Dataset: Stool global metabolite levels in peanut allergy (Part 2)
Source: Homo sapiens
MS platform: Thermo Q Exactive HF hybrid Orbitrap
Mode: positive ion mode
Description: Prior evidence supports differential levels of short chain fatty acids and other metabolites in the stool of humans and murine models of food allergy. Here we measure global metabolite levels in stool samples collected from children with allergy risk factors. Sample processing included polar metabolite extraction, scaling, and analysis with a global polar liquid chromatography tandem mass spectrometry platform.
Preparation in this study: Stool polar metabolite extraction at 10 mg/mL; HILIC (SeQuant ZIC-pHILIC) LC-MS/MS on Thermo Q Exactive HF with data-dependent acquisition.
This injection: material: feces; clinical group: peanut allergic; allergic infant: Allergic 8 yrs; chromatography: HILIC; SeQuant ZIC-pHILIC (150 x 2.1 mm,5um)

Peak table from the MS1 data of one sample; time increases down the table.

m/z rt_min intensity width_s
166.0728 5.61 2.1e5 11
222.0798 5.61 2.0e5 12
189.0873 5.61 2.0e5 25
230.1025 5.63 9.1e5 33
248.1485 5.63 7.4e5 26
263.1036 5.63 4.9e5 6
224.0912 5.63 3.8e5 16
182.1029 5.63 3.5e5 10
150.0554 5.63 3.5e5 16
237.0862 5.63 2.8e5 25
183.0771 5.63 2.8e5 13
166.0866 5.63 2.5e5 42
214.1444 5.63 2.4e5 15
234.1344 5.63 2.3e5 23
206.0810 5.63 2.2e5 14
186.1131 5.63 2.0e5 19
247.1288 5.63 2.0e5 69
327.0992 5.63 1.9e5 35
240.1428 5.63 1.8e5 18
266.1136 5.63 1.5e5 15
308.1711 5.63 1.4e5 25
280.1381 5.63 1.4e5 37
248.1495 5.65 8.3e5 43
220.1000 5.65 4.6e5 23
206.0819 5.65 3.0e5 9
228.1601 5.65 2.6e5 11
115.0870 5.65 2.4e5 23
225.0872 5.65 2.0e5 19
129.0550 5.65 1.9e5 12
254.1223 5.65 1.7e5 16
257.1506 5.65 1.7e5 43
271.1299 5.65 1.7e5 35
259.1282 5.65 1.5e5 40
140.0711 5.65 1.4e5 14
227.1287 5.68 2.1e5 25
278.2101 5.68 2.1e5 28
377.1472 5.70 3.7e5 24
95.0610 5.70 2.6e5 18
286.0736 5.70 1.8e5 20
316.1862 5.70 1.6e5 26
